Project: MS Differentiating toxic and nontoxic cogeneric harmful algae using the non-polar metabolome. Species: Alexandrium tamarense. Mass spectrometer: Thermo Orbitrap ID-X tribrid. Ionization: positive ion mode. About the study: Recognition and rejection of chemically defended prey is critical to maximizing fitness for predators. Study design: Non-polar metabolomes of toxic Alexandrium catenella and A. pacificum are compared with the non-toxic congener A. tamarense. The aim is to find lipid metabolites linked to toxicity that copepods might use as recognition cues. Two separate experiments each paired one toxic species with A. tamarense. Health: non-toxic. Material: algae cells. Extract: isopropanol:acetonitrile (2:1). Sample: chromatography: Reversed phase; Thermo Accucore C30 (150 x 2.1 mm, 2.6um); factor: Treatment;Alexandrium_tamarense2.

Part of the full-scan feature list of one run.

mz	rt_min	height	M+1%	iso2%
962.708	4.67	7.3e5	72	23
737.512	4.68	4.2e6	48	14
478.389	4.68	1.5e6	-	-
1028.755	4.68	1.4e6	69	24
1042.771	4.68	8.6e5	74	30
637.480	4.68	8.6e5	43	-
934.677	4.68	7.8e5	62	-
1018.771	4.68	6.8e5	70	26
704.523	4.68	6.1e5	42	-
550.629	4.69	2.4e6	40	9
709.573	4.69	5.0e5	-	-
707.703	4.70	1.6e6	60	13
986.708	4.70	1.2e6	60	20
413.266	4.70	6.5e5	26	-
649.588	4.71	6.0e5	45	-
586.519	4.72	2.8e6	42	8
1054.653	4.72	2.8e6	70	28
626.512	4.72	2.2e6	38	9
749.677	4.72	2.0e6	47	12
958.677	4.72	1.2e6	78	27
495.441	4.72	6.0e5	39	-
1047.877	4.73	3.3e6	71	29
530.478	4.73	9.3e5	33	-
602.481	4.74	1.1e6	32	-
987.904	4.74	7.8e5	71	17
689.586	4.74	7.4e5	45	-
775.693	4.75	3.6e6	52	14
780.575	4.75	2.2e6	52	12
647.539	4.75	1.0e6	32	-
498.536	4.76	3.5e6	34	8
475.460	4.76	1.7e6	33	-
880.666	4.77	3.3e6	63	19
526.567	4.77	1.2e6	42	-
993.053	4.77	8.1e5	75	32
1123.909	4.77	6.9e5	77	30
898.656	4.77	4.6e5	60	-
843.755	4.78	1.7e6	53	13
772.594	4.78	1.4e6	46	12
497.515	4.78	1.1e6	41	-
693.507	4.78	6.9e5	40	-
703.470	4.78	6.1e5	41	-
1139.967	4.78	5.7e5	84	49
511.531	4.78	5.2e5	29	-
688.551	4.79	1.6e6	45	9
1199.940	4.79	1.5e6	84	40
1117.985	4.79	1.4e6	86	30
1041.953	4.79	1.2e6	77	32
1275.971	4.79	1.0e6	123	45
1063.935	4.79	9.3e5	75	28
571.472	4.79	9.0e5	44	-
665.514	4.79	8.8e5	47	-
716.583	4.79	6.0e5	55	-
313.274	4.79	5.8e5	-	-
806.591	4.80	3.8e6	52	13
634.541	4.80	1.8e6	41	10
589.483	4.80	1.4e6	37	9
721.646	4.81	8.1e5	46	12
1115.924	4.82	3.3e6	78	28
749.668	4.82	5.0e5	-	-
1203.029	4.82	4.8e5	85	36
566.598	4.83	2.2e6	39	7
1268.956	4.83	8.2e5	68	36
524.551	4.83	7.4e5	25	-
618.509	4.83	5.4e5	45	-
580.614	4.84	1.4e6	39	-
1225.956	4.84	7.6e5	88	46
1344.987	4.84	6.3e5	81	50
840.587	4.84	5.3e5	-	-
736.543	4.85	3.8e6	50	15
637.480	4.85	3.4e6	42	12
660.556	4.85	1.3e6	35	13
1141.940	4.85	1.1e6	87	33
1294.971	4.85	1.0e6	98	56
615.498	4.85	9.1e5	42	-
722.527	4.85	6.7e5	60	16
1251.971	4.85	6.4e5	91	46
1342.927	4.86	4.3e6	92	39
685.436	4.86	2.4e6	46	13
707.491	4.86	1.8e6	-	-
1102.849	4.86	6.6e5	80	31
1398.989	4.86	5.9e5	91	45
1274.915	4.86	5.0e5	41	-
792.606	4.86	4.9e5	51	-
1370.958	4.86	3.9e6	112	52
1299.927	4.86	9.0e5	74	47
721.507	4.86	5.0e5	54	-
1347.882	4.86	4.6e5	76	39
791.549	4.87	5.6e5	43	-
808.630	4.88	2.4e6	55	16
962.708	4.88	5.0e5	51	36
934.677	4.88	4.6e5	64	-
813.585	4.89	7.2e5	50	-
1004.755	4.89	7.0e5	66	-
758.572	4.90	3.4e6	54	14
763.527	4.90	8.2e5	-	-
786.603	4.90	7.9e5	65	-
732.557	4.93	1.1e6	57	13
1030.771	4.93	1.0e6	71	-
988.724	4.93	6.8e5	63	27
560.467	4.93	6.6e5	43	-
1044.786	4.94	6.6e5	83	34
961.696	4.94	5.9e5	-	-
731.666	4.94	5.3e5	-	-
749.677	4.94	4.8e5	62	14
588.520	4.95	4.7e5	39	-
984.692	4.96	1.1e6	76	22
1068.786	4.96	9.2e5	79	30
644.525	4.96	8.9e5	41	12
1012.724	4.96	8.2e5	68	23
778.560	4.96	6.3e5	57	-
964.666	4.96	5.7e5	-	-
870.682	4.97	3.6e6	59	18
582.509	4.97	3.2e6	43	9
1054.771	4.97	1.2e6	74	24
547.472	4.97	4.9e5	37	-
587.465	4.97	2.1e6	35	8
960.692	4.97	8.4e5	-	-
479.493	4.99	2.0e6	35	6
747.661	4.99	1.5e6	48	13
804.575	4.99	1.5e6	38	-
786.646	4.99	6.1e5	53	15
670.541	4.99	4.6e5	36	-
806.591	5.00	2.6e6	50	12
566.598	5.00	1.5e6	36	8
580.614	5.00	1.0e6	33	10
416.373	5.00	6.2e5	-	-
770.651	5.01	4.3e6	51	13
687.496	5.01	2.7e6	50	11
436.342	5.01	1.6e6	32	5
684.556	5.01	1.1e6	-	-
661.480	5.02	2.2e6	43	11
710.572	5.03	1.8e6	48	12
1002.739	5.05	5.1e5	50	28
692.619	5.08	2.3e6	41	10
706.635	5.08	1.6e6	48	13
630.546	5.08	6.4e5	48	-
622.541	5.08	6.4e5	52	-
685.560	5.08	5.6e5	-	-
660.556	5.09	1.8e6	-	-
588.499	5.09	1.3e6	38	10
650.572	5.09	1.1e6	40	-
1251.971	5.09	8.9e5	92	34
615.498	5.09	7.4e5	-	-
774.601	5.10	5.9e5	55	12
994.713	5.10	5.1e5	84	23
1052.755	5.11	6.9e5	72	-
1024.724	5.11	5.2e5	69	29
1006.771	5.14	1.8e6	61	27
1020.786	5.14	1.2e6	64	26
964.723	5.14	1.2e6	72	25
936.692	5.14	1.2e6	64	19
413.266	5.14	5.8e5	-	-
941.647	5.14	5.2e5	69	18
658.541	5.15	3.3e6	43	10
663.496	5.15	1.1e6	41	11
800.617	5.15	5.1e5	47	13
620.682	5.15	5.1e5	34	-
735.661	5.16	2.0e6	50	14
684.203	5.16	1.2e6	48	34
703.602	5.18	2.6e6	40	4
616.497	5.18	2.4e6	35	8
661.555	5.18	1.6e6	42	5
717.618	5.18	1.6e6	49	12
606.546	5.18	8.8e5	44	11
693.578	5.18	8.8e5	47	14
583.470	5.18	4.9e5	35	-
789.543	5.18	4.6e5	48	-
784.588	5.19	1.6e6	56	17
1030.770	5.19	5.2e5	71	17
761.677	5.21	3.0e6	66	16
642.513	5.21	6.4e5	43	-
729.618	5.21	6.3e5	42	13
721.664	5.21	4.9e5	31	-
694.646	5.21	4.7e5	47	-
1070.802	5.22	2.4e6	75	28
741.575	5.22	1.3e6	52	11
991.663	5.22	6.9e5	69	26
954.739	5.22	5.2e5	71	-
687.571	5.22	4.9e5	38	-
1056.786	5.23	3.6e6	66	27
1014.739	5.23	2.4e6	74	28
629.523	5.23	1.1e6	47	9
652.599	5.23	9.4e5	39	10
986.708	5.24	4.0e6	73	23
624.640	5.24	2.1e6	46	11
607.541	5.24	1.4e6	-	-
882.624	5.24	5.3e5	61	26
537.535	5.25	3.1e6	38	8
655.539	5.25	2.4e6	51	11
638.656	5.25	1.7e6	44	11
679.618	5.25	1.1e6	22	-
582.593	5.25	9.3e5	37	-
1068.669	5.25	6.1e5	69	27
1038.739	5.25	5.9e5	65	27
566.514	5.25	5.8e5	37	-
538.483	5.25	5.8e5	37	-
734.677	5.25	5.2e5	49	-
1010.708	5.26	1.7e6	69	31
562.483	5.26	1.5e6	40	9
1080.786	5.26	9.3e5	69	37
794.591	5.26	5.7e5	52	-
636.556	5.27	3.8e6	40	10
573.488	5.27	3.5e6	43	9
629.454	5.27	9.3e5	49	-
681.468	5.27	9.2e5	44	-
335.258	5.27	7.4e5	28	-
1094.802	5.27	5.6e5	77	41
678.614	5.28	2.3e6	-	-
578.514	5.28	9.4e5	-	-
313.274	5.28	8.9e5	27	-
966.682	5.28	8.4e5	-	-
591.518	5.28	7.5e5	-	-
1199.016	5.28	7.2e5	89	39
652.532	5.28	5.1e5	46	-
624.556	5.29	1.7e6	46	8
720.662	5.29	1.2e6	51	-
874.677	5.29	8.0e5	62	15
799.605	5.29	7.1e5	63	-
780.577	5.29	4.6e5	47	-
950.687	5.30	7.9e5	82	-
659.572	5.31	2.7e6	48	9
681.554	5.31	1.0e6	43	15
1522.011	5.31	8.2e5	107	77
967.685	5.31	6.0e5	-	-
891.527	5.32	3.2e6	71	19
908.530	5.32	2.5e6	-	-
1010.658	5.32	1.7e6	66	24
704.630	5.32	1.2e6	48	15
912.539	5.32	1.2e6	33	-
1229.987	5.32	1.2e6	80	34
746.677	5.32	9.6e5	46	-
1546.090	5.32	4.6e5	65	-
996.642	5.32	3.5e6	74	26
639.496	5.32	1.9e6	43	9
1088.834	5.32	1.5e6	72	28
931.520	5.32	1.5e6	71	27
662.572	5.34	5.8e5	40	-
840.573	5.34	5.4e5	65	20
788.619	5.35	6.6e5	68	-
1254.991	5.35	5.5e5	37	-
590.514	5.36	1.6e6	-	-
765.543	5.36	6.0e5	60	-
952.724	5.36	6.0e5	77	-
632.561	5.37	9.3e5	45	-
564.535	5.37	6.7e5	43	-
760.588	5.38	4.1e6	50	15
719.593	5.38	2.2e6	57	14
613.624	5.38	1.7e6	43	7
289.216	5.38	1.7e6	20	-
731.484	5.38	7.3e5	-	-
548.501	5.38	6.4e5	34	-
646.577	5.38	5.3e5	37	-
924.693	5.39	1.2e6	82	20
735.661	5.39	1.1e6	58	13
1189.008	5.39	7.2e5	110	35
679.470	5.40	1.5e6	54	13
385.274	5.40	1.0e6	-	-
685.552	5.40	8.5e5	-	-
627.640	5.40	7.5e5	-	-
900.671	5.40	5.2e5	-	-
623.503	5.41	3.7e6	46	11
311.237	5.41	7.0e5	24	-
1299.047	5.42	2.4e6	80	45
962.708	5.42	1.1e6	65	-
1566.039	5.42	6.9e5	131	70
969.701	5.42	5.8e5	-	-
742.635	5.42	5.1e5	-	-
866.651	5.42	4.7e5	-	-
632.525	5.43	2.0e6	34	-
924.525	5.43	1.2e6	-	-
860.661	5.43	1.2e6	44	-
907.522	5.43	1.2e6	-	-
928.533	5.43	1.1e6	42	-
1013.640	5.43	8.8e5	24	-
1012.637	5.43	8.2e5	-	-
702.547	5.43	7.0e5	54	-
173.448	5.43	5.4e5	-	-
947.514	5.43	4.7e5	56	-
735.734	5.44	7.8e5	67	25
728.619	5.44	5.5e5	68	25
1330.018	5.44	3.4e6	105	42
774.609	5.44	3.2e6	49	14
782.593	5.44	1.3e6	56	-
1325.063	5.44	9.0e5	91	52
968.698	5.44	8.7e5	-	-
779.565	5.44	7.5e5	42	21
173.449	5.44	5.4e5	-	-
852.671	5.44	5.3e5	53	-
1006.771	5.44	4.8e5	-	-
693.614	5.45	1.8e6	54	8
339.289	5.45	1.7e6	26	-
936.693	5.45	8.0e5	82	27
649.519	5.46	1.2e6	47	16
923.553	5.46	1.1e6	71	-
948.671	5.46	9.8e5	74	-
667.530	5.47	2.9e6	42	11
1356.034	5.47	1.8e6	94	52
705.486	5.47	1.0e6	-	-
711.567	5.47	8.3e5	54	-
992.698	5.47	6.5e5	74	-
964.723	5.47	5.0e5	-	-
1010.658	5.47	4.6e5	-	-
976.702	5.47	4.6e5	61	-
886.677	5.48	2.8e6	55	16
719.630	5.48	1.2e6	44	-
757.499	5.48	5.7e5	53	-
1012.724	5.50	3.4e6	67	28
956.755	5.50	2.1e6	66	22
914.708	5.50	1.2e6	63	20
1082.802	5.51	3.2e6	66	31
1096.817	5.51	2.0e6	71	33
1040.755	5.51	1.7e6	74	22
970.771	5.51	1.2e6	70	23
1017.679	5.51	5.7e5	62	25
838.634	5.52	3.1e6	69	18
610.483	5.52	2.9e6	40	11
815.559	5.52	2.6e6	59	18
593.456	5.52	1.9e6	39	9
638.514	5.52	8.3e5	44	10
980.755	5.53	1.0e6	64	13
492.405	5.53	9.4e5	31	-
910.677	5.53	7.1e5	72	-
994.771	5.53	6.8e5	60	31
478.389	5.54	1.7e6	37	5
792.575	5.54	1.1e6	46	14
938.708	5.54	6.3e5	-	-
840.573	5.57	6.6e5	50	14
733.609	5.58	1.9e6	51	12
413.266	5.58	7.7e5	33	-
755.591	5.58	4.6e5	44	32
558.509	5.61	1.8e6	39	6
523.472	5.61	8.8e5	36	-
631.452	5.61	4.8e5	37	-
1098.984	5.61	4.6e5	67	28
483.516	5.63	7.5e5	20	-
1129.955	5.65	2.8e6	72	30
900.693	5.65	5.0e5	54	-
824.661	5.66	5.4e5	49	-
998.667	5.66	4.8e5	-	-
952.703	5.67	5.1e5	63	-
1816.387	5.67	4.6e5	104	55
569.617	5.67	2.5e6	-	-
549.488	5.67	1.8e6	32	-
994.713	5.67	1.1e6	64	-
1151.016	5.67	9.6e5	79	24
1048.000	5.67	6.7e5	-	-
1326.866	5.67	5.9e5	90	-
638.572	5.67	5.9e5	45	-
999.669	5.68	5.1e5	-	-
832.607	5.69	2.8e6	51	13
1069.982	5.69	6.4e5	80	-
526.567	5.70	1.5e6	41	-
962.011	5.70	1.1e6	78	35
749.677	5.70	6.8e5	63	-
503.491	5.70	6.5e5	44	-
920.697	5.70	6.2e5	62	-
673.588	5.70	5.9e5	38	-
550.491	5.70	5.8e5	-	-
939.711	5.70	5.4e5	-	-
1049.004	5.70	4.8e5	38	-
507.525	5.71	2.3e6	41	7
715.527	5.71	1.7e6	47	11
594.630	5.71	1.3e6	32	-
693.614	5.71	1.2e6	53	-
871.787	5.71	9.6e5	57	-
738.603	5.71	7.6e5	49	20
608.645	5.71	7.3e5	-	-
554.598	5.71	5.8e5	42	-
1205.987	5.71	5.4e5	85	43
966.739	5.71	5.1e5	67	19
525.547	5.71	4.7e5	26	-
634.541	5.72	3.9e6	42	10
639.496	5.72	1.2e6	38	-
729.576	5.72	7.9e5	47	-
688.588	5.72	7.7e5	53	-
719.630	5.72	6.5e5	43	-
1072.817	5.73	2.8e6	73	29
665.512	5.73	2.5e6	40	8
643.530	5.73	4.9e5	50	-
849.517	5.74	1.7e6	77	21
993.679	5.74	8.3e5	76	31
834.730	5.74	5.9e5	66	17
1008.786	5.74	5.1e5	-	-
778.667	5.75	2.6e6	57	17
1016.755	5.75	2.5e6	66	-
766.577	5.75	1.8e6	57	-
820.714	5.75	1.5e6	42	13
970.713	5.75	5.7e5	62	-
1032.786	5.75	4.7e5	44	-
982.771	5.76	1.1e6	59	19
707.594	5.76	1.0e6	48	-
907.522	5.76	7.9e5	75	-
912.692	5.76	7.6e5	63	-
996.786	5.76	6.4e5	76	24
1026.653	5.77	7.7e5	90	27
1040.669	5.77	6.1e5	85	29
938.541	5.77	6.0e5	-	-
686.572	5.78	1.3e6	42	14
940.724	5.78	5.4e5	77	19
1066.770	5.80	3.6e6	76	28
